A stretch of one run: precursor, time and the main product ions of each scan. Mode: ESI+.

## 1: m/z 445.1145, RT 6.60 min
(359.0189;10000)
(149.0185;6479)
(225.0238;6343)
(167.0311;6255)
(341.0055;3806)
(342.9883;3157)
(360.0190;3113)
(147.0386;2239)
(73.0086;2238)
(361.0157;2012)

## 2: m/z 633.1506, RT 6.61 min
(633.1504;10000)
(357.0581;851)
(355.0602;463)
(223.0449;429)
(356.0614;427)
(301.0471;347)
(299.0492;337)
(286.9937;304)
(358.0593;268)
(225.0402;262)

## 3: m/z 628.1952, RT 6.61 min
(355.0603;10000)
(223.0449;4937)
(299.0487;4795)
(284.9958;3865)
(356.0611;3621)
(225.0249;2487)
(359.0190;2407)
(357.0583;1913)
(371.0926;1913)
(281.0370;1238)

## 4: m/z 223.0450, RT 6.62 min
(208.9919;10000)
(207.0124;8169)
(190.9797;6685)
(209.9921;1934)
(208.0139;1158)
(191.9800;1121)
(210.9892;846)
(169.0100;768)
(73.0087;688)
(150.9984;613)

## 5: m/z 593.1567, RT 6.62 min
(355.0605;10000)
(284.9956;8867)
(299.0487;5938)
(239.0780;5791)
(167.0309;2966)
(356.0605;2939)
(266.9834;2681)
(149.0184;2632)
(285.9964;2561)
(221.0665;2271)

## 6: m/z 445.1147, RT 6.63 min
(359.0190;10000)
(225.0238;6655)
(149.0177;6465)
(167.0302;6348)
(73.0084;5347)
(342.9911;3882)
(360.0175;2988)
(147.0387;2695)
(341.0071;2581)
(361.0191;2069)

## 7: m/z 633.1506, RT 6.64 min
(633.1502;10000)
(357.0577;1382)
(301.0468;622)
(355.0606;603)
(223.0443;585)
(356.0599;557)
(284.9958;490)
(286.9923;453)
(299.0496;404)
(225.0420;381)

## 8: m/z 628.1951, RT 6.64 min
(355.0599;10000)
(223.0449;6294)
(299.0490;5576)
(284.9957;4395)
(356.0609;4106)
(359.0196;2524)
(357.0575;2272)
(225.0238;2133)
(371.0915;1888)
(281.0364;1707)

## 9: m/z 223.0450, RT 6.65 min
(207.0119;10000)
(208.9916;9219)
(190.9778;8237)
(209.9943;2705)
(210.9920;1617)
(96.9050;1544)
(155.9510;1294)
(137.9379;1235)

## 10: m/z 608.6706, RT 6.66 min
(608.6703;10000)
(296.3181;2507)
(352.3846;2018)
(355.0621;1223)
(590.6626;713)
(284.9966;701)
(353.3897;601)
(223.0441;484)
(297.3229;424)
(299.0504;393)

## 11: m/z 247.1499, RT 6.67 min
(124.0571;10000)
(148.0605;1621)
(165.0905;1078)
(125.0612;743)
(83.0226;535)
(189.0925;474)
(149.0663;298)
(107.0281;294)

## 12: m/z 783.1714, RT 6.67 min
(783.1697;10000)
(223.0433;413)
(356.0635;338)
(357.0604;328)
(355.0573;256)
(781.2023;207)
(301.0472;193)
(358.0634;176)
(224.0497;150)
(300.0470;150)

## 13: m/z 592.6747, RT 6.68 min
(592.6747;10000)
(355.0607;532)
(149.0171;522)
(299.0536;361)
(167.0307;335)
(415.0307;300)
(284.9975;293)
(310.3000;290)
(344.9709;285)
(210.1295;232)

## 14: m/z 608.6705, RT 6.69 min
(608.6705;10000)
(296.3185;2507)
(352.3831;2140)
(355.0605;857)
(590.6578;692)
(284.9962;625)
(223.0435;551)
(353.3892;486)
(297.3235;416)
(299.0477;347)

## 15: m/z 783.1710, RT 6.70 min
(783.1713;10000)
(355.0609;496)
(357.0592;364)
(356.0608;291)
(299.0547;248)
(358.0584;222)
(430.0819;205)
(223.0442;199)
(781.1934;197)
(224.0467;160)

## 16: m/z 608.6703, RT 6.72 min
(608.6697;10000)
(296.3195;2061)
(352.3859;1693)
(590.6584;678)
(353.3882;439)
(355.0588;414)
(297.3199;359)
(356.3799;291)
(284.9962;287)
(591.6631;284)

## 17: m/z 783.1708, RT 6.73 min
(783.1699;10000)
(299.0495;391)
(357.0558;374)
(781.2072;366)
(356.0641;327)
(223.0437;232)
(184.0489;215)
(225.0432;186)
(355.0616;182)
(360.0143;176)

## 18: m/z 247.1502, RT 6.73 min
(124.0573;10000)
(148.0612;1421)
(125.0612;1016)
(107.0282;823)
(165.0882;487)
(83.0239;457)

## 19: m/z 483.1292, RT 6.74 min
(483.1278;10000)
(225.0250;720)
(481.2528;600)
(301.0485;528)

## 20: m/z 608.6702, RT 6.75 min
(608.6710;10000)
(296.3179;2190)
(352.3845;2003)
(590.6581;565)
(353.3856;409)
(297.3239;364)
(591.6594;357)
(355.0599;297)
(300.3133;206)
(284.9944;199)

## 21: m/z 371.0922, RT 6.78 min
(284.9967;10000)
(266.9818;3772)
(268.9641;2786)
(285.9941;2014)
(73.0087;1780)
(299.0488;1642)
(286.9943;1593)
(267.9854;1014)
(265.0079;966)
(149.0204;938)

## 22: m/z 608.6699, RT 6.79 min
(608.6691;10000)
(352.3843;2166)
(296.3181;1774)
(590.6595;662)
(353.3860;422)
(591.6655;338)
(300.3150;331)
(297.3224;295)
(356.3773;242)
(606.6854;181)

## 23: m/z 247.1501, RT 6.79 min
(124.0574;10000)
(148.0601;2185)
(165.0898;1096)
(125.0601;717)
(107.0269;479)
(189.0928;258)
(83.0249;251)

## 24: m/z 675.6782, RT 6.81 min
(338.3306;10000)
(321.3051;2610)
(339.3355;2375)
(303.2924;1490)
(135.0887;721)
(109.0696;659)
(322.3071;654)
(111.0850;573)
(97.0681;521)
(170.1297;513)

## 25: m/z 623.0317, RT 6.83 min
(623.0319;10000)
(540.0042;7925)
(477.9851;2950)
(558.0153;2669)
(393.9633;1765)
(475.9888;1676)
(455.9815;1541)
(413.9698;1095)
(415.9655;1048)
(331.9422;1039)

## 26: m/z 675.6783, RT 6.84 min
(338.3312;10000)
(339.3345;2490)
(321.3031;2361)
(303.2905;1396)
(322.3054;837)
(149.1065;685)
(128.0790;515)
(135.0890;508)
(109.0689;390)
(205.1757;385)

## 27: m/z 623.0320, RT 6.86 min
(623.0317;10000)
(540.0037;7738)
(477.9852;2702)
(558.0151;2622)
(393.9623;1756)
(475.9875;1553)
(455.9827;1523)
(415.9649;1147)
(413.9697;957)
(541.0069;953)

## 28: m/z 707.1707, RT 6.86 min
(707.1703;10000)
(357.0582;1010)
(355.0597;676)
(356.0607;618)
(223.0453;480)
(361.0166;390)
(299.0501;367)
(359.0177;341)
(301.0470;321)
(431.0811;306)

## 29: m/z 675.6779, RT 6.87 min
(338.3308;10000)
(321.3030;2998)
(339.3316;2158)
(303.2917;1396)
(135.0885;799)
(212.1802;787)
(128.0804;739)
(361.0222;605)
(114.0599;524)
(109.0722;487)

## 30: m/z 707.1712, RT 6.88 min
(707.1705;10000)
(357.0584;877)
(355.0602;624)
(356.0611;562)
(299.0488;414)
(223.0448;407)
(361.0175;392)
(301.0473;328)
(359.0190;278)
(431.0807;267)

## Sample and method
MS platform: impact HD
Sample: material: EQPQKE standard mix; run type: standard
Study: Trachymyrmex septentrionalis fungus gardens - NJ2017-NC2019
